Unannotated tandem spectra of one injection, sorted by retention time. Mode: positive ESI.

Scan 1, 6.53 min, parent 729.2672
# High
549.538 567.552 184.073 603.535 566.552
# Mid
548.527 265.277 266.274 548.546 391.288 339.282 567.586 548.576 264.272

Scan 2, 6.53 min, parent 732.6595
# High
184.072 185.075
# Mid
714.599 124.999 730.271
# Low
86.098

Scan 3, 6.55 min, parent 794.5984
# High
794.595 736.576
# Mid
653.539 184.073 735.574
# Low
609.562 185.076 605.547 607.558 652.534 608.559 735.502 186.077

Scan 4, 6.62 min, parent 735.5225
# High
184.073 185.076
# Mid
733.229 125.000
# Low
497.345 86.098 496.343 479.335

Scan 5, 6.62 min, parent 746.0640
# High
727.587 184.074 565.542 547.528 728.596
# Mid
549.488 264.271 313.277 265.272 311.257 185.077 567.498 535.531 546.525

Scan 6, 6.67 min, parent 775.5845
# High
386.278 385.274 634.527 390.277 391.281
# Mid
339.291 340.293 509.287 757.543 508.281
# Low
633.524 292.300 338.304 293.303

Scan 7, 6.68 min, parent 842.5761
# High
842.575 657.581 701.552
# Low
656.564

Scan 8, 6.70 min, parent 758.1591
# High
184.073
# Mid
185.076
# Low
755.607 733.618 740.614

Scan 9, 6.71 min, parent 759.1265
# High
184.073
# Mid
185.078
# Low
605.539 756.559 735.575 740.596 756.614 125.000

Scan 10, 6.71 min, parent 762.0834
# High
184.073
# Mid
185.076 125.000
# Low
759.154 86.097 186.077

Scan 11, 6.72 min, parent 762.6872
# High
184.073 185.075 186.077
# Mid
760.159 125.000
# Low
86.098 497.344 498.345

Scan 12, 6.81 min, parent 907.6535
# High
792.670 890.641 810.685
# Mid
630.621 809.668 872.628 612.610 264.268 907.642
# Low
827.681 648.628 647.617

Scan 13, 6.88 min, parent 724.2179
# High
361.275 364.263
# Mid
583.513 484.283 706.528 266.287
# Low
330.282 279.270 420.285 129.052 438.294 203.177 339.290 119.087

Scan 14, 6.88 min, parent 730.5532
# High
712.601 589.541 550.551
# Mid
265.272 264.270 385.276 568.564 549.544 532.539 340.394 266.277
# Low
339.289 184.073 340.290

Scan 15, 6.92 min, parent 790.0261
# High
605.552 184.073
# Mid
185.076 186.079
# Low
610.581 604.545 772.617 649.531 592.553

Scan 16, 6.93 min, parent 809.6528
# High
809.653 184.073
# Low
750.518 791.647 626.516 125.000 807.062

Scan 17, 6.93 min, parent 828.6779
# High
604.539 648.631
# Mid
666.633 603.536 810.690 770.608 687.592 727.544 184.072 643.576 629.552
# Low
810.605 225.100 438.505

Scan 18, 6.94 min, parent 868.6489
# High
810.604 683.600
# Mid
184.074
# Low
727.558 626.630 788.688

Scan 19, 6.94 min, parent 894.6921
# High
836.619
# Mid
709.613 814.707 184.073 652.652 650.649
# Low
634.639 812.700 651.646 632.637 633.644

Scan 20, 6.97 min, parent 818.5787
# High
633.581 818.584 677.550
# Mid
760.587
# Low
184.073

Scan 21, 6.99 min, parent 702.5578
# High
561.525 339.294 313.273 390.279
# Mid
364.263 419.253 667.536 239.237 312.265 184.073 155.010 311.251 424.439 265.252

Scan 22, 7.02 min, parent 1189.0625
# High
1183.719 1183.387 1120.689 1120.357
# Mid
1050.195 1173.260 289.152 1178.043 1177.716 937.108 1189.061 993.656 1184.056 1087.674

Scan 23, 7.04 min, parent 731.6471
# High
569.571 551.557 184.073
# Mid
568.569 550.558 313.277 551.501 284.295
# Low
285.300 713.596 266.286 533.563

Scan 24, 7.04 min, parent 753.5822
# High
390.308 612.544 389.305 364.291 363.290
# Mid
364.264 365.265 391.279 497.308 735.553 340.293 611.539 339.289 513.317

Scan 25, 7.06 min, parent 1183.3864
# High
1183.380 1120.700 1120.368
# Mid
1178.054 937.108 1050.196 1173.760 1173.264 289.154 1123.734 887.589 993.655 1087.337 1087.670

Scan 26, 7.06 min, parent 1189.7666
# High
1184.059 1184.391 1121.029
# Mid
1121.365 1088.012 1178.389 1174.266 289.152 937.609 1140.045
# Low
1051.202 1183.726 1124.739 1120.699

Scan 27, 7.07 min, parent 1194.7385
# High
1183.724 1183.389 1120.698
# Mid
1120.364 1189.402 1178.046 1173.270 1184.062 1189.067 1173.764 937.115 1087.670 1139.708 1123.724

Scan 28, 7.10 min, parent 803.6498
# High
803.648
# Mid
184.072 702.540 414.309 745.604 745.576 662.560 743.480 390.288 413.305 702.505 390.273 702.572 364.258

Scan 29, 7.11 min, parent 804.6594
# High
746.606
# Mid
804.650 184.074
# Low
619.570

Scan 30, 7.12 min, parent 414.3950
# High
338.379 414.393
# Mid
396.444 58.068

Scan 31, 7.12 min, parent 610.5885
# High
610.588
# Mid
592.562 264.267 59.063 574.555
# Low
534.520 575.499 252.269 562.549 282.282 593.509 552.545 312.259 562.572

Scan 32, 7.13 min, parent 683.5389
# High
683.548 132.139
# Mid
361.267 553.481 648.511 338.274 666.531 666.493 362.277 338.291 337.267 361.293 666.476
# Low
666.441

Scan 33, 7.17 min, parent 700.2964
# High
390.286 364.260 559.503 313.273
# Mid
337.274

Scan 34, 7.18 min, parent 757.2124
# High
576.563 577.575 588.552 265.271 616.563 594.574 575.551 595.586 264.267 339.292
# Mid
615.560 593.574 578.575 574.558

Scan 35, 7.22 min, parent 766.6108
# High
766.613
# Mid
184.073
# Low
185.075 186.078 625.530 762.603 441.222 187.085

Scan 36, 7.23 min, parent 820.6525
# High
762.600 679.560
# Mid
184.072 635.591

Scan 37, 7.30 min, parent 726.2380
# High
339.286 585.522 388.260
# Mid
337.277 462.298 683.495 390.280 363.291 364.264
# Low
628.544 308.306 390.263 579.524 388.231

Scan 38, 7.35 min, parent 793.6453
# High
793.640
# Mid
776.654 614.596 184.073 652.535 596.587
# Low
613.594 608.566 186.077 735.570 185.077 730.524 595.581 612.585

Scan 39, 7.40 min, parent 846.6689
# High
661.612 788.617
# Mid
184.073
# Low
705.581

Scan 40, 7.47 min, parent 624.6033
# High
624.610 606.585
# Mid
588.571 264.268 59.064 576.570
# Low
252.268 250.254 576.598 566.544 342.339 278.289 236.233 548.553

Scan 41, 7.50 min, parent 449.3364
# High
449.335 59.063
# Low
386.347

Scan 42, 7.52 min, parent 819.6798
# High
634.587 657.625 761.587 639.611
# Mid
802.668 640.620 633.581 184.072 656.604
# Low
622.610 621.591 760.610 638.606 760.571

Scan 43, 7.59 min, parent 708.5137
# High
708.513 663.454 607.391
# Mid
551.328 495.264
# Low
439.201 383.138

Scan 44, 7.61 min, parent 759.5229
# High
597.600 184.073 579.591
# Mid
596.597 578.587 97.077
# Low
284.294 561.580 590.565 741.616 302.301 605.542 312.330 285.299

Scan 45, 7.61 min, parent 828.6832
# High
666.640 648.629
# Mid
184.073 810.684 630.618
# Low
768.524 649.628 811.677 282.277

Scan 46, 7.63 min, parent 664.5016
# High
608.393 552.331 496.269 495.266 551.328
# Mid
607.391 440.207 439.204 384.144 383.142
# Low
327.078 662.335 328.081

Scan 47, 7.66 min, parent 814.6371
# High
184.072 185.075
# Mid
796.679 812.088 124.999
# Low
86.097 184.962

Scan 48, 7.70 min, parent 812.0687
# High
649.635 631.624 184.074
# Mid
648.626 630.615 794.648 265.269 650.636 628.596
# Low
266.280 264.270 284.294 285.303 632.644

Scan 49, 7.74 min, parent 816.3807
# High
184.073 185.076
# Mid
186.078 798.684
# Low
124.999 187.081

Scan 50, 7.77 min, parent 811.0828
# High
630.612 648.626
# Mid
751.580 264.267 184.073 265.273 649.634 627.587 792.673 629.604 631.618 618.612 632.619 266.275

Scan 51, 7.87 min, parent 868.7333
# High
868.735 792.673
# Mid
630.619 810.682
# Low
612.608 264.269 59.063 648.628 865.964

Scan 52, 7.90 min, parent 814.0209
# High
184.072 795.679
# Mid
633.627 265.272 632.623
# Low
264.269 631.621 125.000 615.612 796.671 811.081 266.275 651.635

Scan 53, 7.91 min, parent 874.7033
# High
689.643 816.650
# Low
184.073

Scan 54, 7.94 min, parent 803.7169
# High
641.628 623.618 184.073
# Mid
640.624 185.076 622.614
# Low
785.671 186.077 605.606 662.609

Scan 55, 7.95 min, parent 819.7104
# High
640.622 802.675 184.073 622.615
# Mid
185.076 761.589 634.584 186.078 801.684 639.627 264.268
# Low
265.271 604.601

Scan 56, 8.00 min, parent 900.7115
# High
842.664 900.699
# Mid
715.657 184.073

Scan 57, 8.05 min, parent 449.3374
# High
449.342 59.063

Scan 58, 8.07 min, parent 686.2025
# High
686.200
# Mid
431.087 391.288 429.088 341.305 341.016 343.020
# Low
430.088 221.084 279.154 342.013 651.525 669.549 207.028

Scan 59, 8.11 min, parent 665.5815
# High
665.582 630.548 648.560
# Mid
343.311 342.308 609.403 497.273 344.317 553.340 341.304 496.273 366.310 288.246 339.289

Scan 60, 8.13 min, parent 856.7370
# High
780.674 618.620 184.073 798.685
# Mid
264.269 600.605 59.063 636.628
# Low
694.675 838.709 853.985 796.556 676.658

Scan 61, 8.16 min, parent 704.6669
# High
704.664
# Mid
59.063
# Low
184.072 628.612 313.276 419.262 628.583 341.301 365.280 340.289 563.535 424.497 686.549 563.566

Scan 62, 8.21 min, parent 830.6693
# High
812.690 650.638 632.627
# Mid
649.635 631.625 264.269 184.073 265.272 648.631 630.620 620.628 668.649
# Low
634.641 811.686

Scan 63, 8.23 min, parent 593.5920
# High
593.599 310.308
# Mid
309.325 327.338
# Low
354.414 575.580 355.406 355.423 338.345 338.333

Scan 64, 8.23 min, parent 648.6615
# High
630.619 264.269 618.618
# Mid
252.269 282.279 384.384
# Low
646.560

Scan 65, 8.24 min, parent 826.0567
# High
807.693 645.640
# Mid
262.254 627.629 646.654 664.651 263.257 264.271 808.663 808.699
# Low
265.278 644.630 663.637 644.655

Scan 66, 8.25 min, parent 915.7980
# High
857.679 915.789
# Mid
810.685 815.698 184.073 856.685 828.705
# Low
648.613 648.636 88.113 618.615 630.631 354.414 856.724

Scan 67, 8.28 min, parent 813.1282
# High
794.689 795.693 632.635 264.269 633.638
# Mid
614.625 650.644 615.627 265.272 184.073 651.651
# Low
282.279 252.268 616.643

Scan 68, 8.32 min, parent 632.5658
# High
264.269 354.409 614.624
# Mid
282.279 252.267 602.624
# Low
368.388 630.619

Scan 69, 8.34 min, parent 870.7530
# High
184.073 794.689 632.635
# Mid
812.700 867.918 264.269 614.625 59.063 650.646
# Low
125.000 606.452

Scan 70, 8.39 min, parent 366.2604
# High
88.113
# Low
324.194

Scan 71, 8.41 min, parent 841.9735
# High
184.073 824.697
# Mid
782.631 662.645 644.632 823.708 658.635
# Low
661.668 264.268 839.697 679.683 781.629 817.715

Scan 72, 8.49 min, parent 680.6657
# High
663.455 607.390
# Mid
680.666 551.331 495.266 575.505 407.316 662.646 383.314 439.204
# Low
409.331 381.299 59.062 264.266

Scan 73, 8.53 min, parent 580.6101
# High
580.605
# Mid
562.589 522.562 268.301 302.145 301.138 312.324
# Low
517.467 286.310 548.579 563.570 59.062 284.294 354.410

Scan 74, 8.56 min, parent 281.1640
# High
151.028 150.026 149.023
# Mid
281.166 207.092 206.089
# Low
205.087 123.033 122.030 121.029

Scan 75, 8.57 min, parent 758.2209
# High
758.221
# Mid
281.052 503.112 429.089 341.020 415.036
# Low
355.072 184.074 221.084 147.063 326.971 367.317 339.282 617.613

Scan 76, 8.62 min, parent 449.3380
# High
449.336 59.063
# Mid
321.212
# Low
438.510 322.212 393.284 171.143 438.490 355.396

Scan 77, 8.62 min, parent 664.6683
# High
664.669 646.654 608.398 552.331 496.269
# Mid
264.270 495.263 629.545 606.613 341.305 607.413 440.208 551.344 628.641

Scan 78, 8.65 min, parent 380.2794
# High
102.128
# Mid
380.285 279.157 205.085
# Low
149.022 60.083 279.094

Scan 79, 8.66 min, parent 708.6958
# High
708.694
# Mid
690.675 650.679 59.063 663.460
# Low
495.264 691.485 650.711 650.644 663.436 551.325 607.395 354.407 691.638

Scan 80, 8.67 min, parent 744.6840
# High
354.410
# Mid
308.295 339.289 744.684 603.539

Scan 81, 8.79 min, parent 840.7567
# High
822.720 660.666
# Mid
264.268 642.655 678.678
# Low
644.668

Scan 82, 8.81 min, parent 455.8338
# High
321.213 455.836
# Mid
407.320
# Low
354.418

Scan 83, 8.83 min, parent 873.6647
# High
184.072 185.075
# Mid
870.925 124.999 609.470
# Low
184.961 86.097 690.646 608.462

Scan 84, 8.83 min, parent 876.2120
# High
184.073 185.076
# Mid
186.077 690.648 691.652 873.713 876.208 689.636
# Low
872.724 125.000 872.695

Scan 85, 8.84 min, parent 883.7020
# High
872.710
# Mid
883.701 184.072 835.619 873.714 711.627

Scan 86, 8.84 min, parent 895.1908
# High
835.620 711.624 836.622 712.627 895.194
# Mid
689.646 146.981 690.647
# Low
467.255 891.820

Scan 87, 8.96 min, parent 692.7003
# High
692.702 577.520
# Mid
414.269 59.063 413.265
# Low
634.654 674.666 302.145 452.511 301.143 675.497 419.263

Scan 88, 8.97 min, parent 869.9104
# High
764.701
# Mid
810.610 184.074 844.679 866.676 686.610 866.640
# Low
845.700 867.651 811.608 707.714 664.640 689.706 826.586

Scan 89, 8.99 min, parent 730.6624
# High
452.521
# Mid
339.291 392.294 589.557

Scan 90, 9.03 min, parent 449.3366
# High
449.338 59.063
# Low
321.212

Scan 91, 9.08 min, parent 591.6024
# High
573.592
# Mid
574.390 555.578 555.604 574.412 573.477 555.568 589.716
# Low
133.087 292.243 121.062 97.102 247.206 354.410

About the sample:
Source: Mus musculus
This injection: time: 24 weeks of age; treatment: high-fat diet, diet reversed to control; material: sciatic nerve; strain: C57BL/6
Study: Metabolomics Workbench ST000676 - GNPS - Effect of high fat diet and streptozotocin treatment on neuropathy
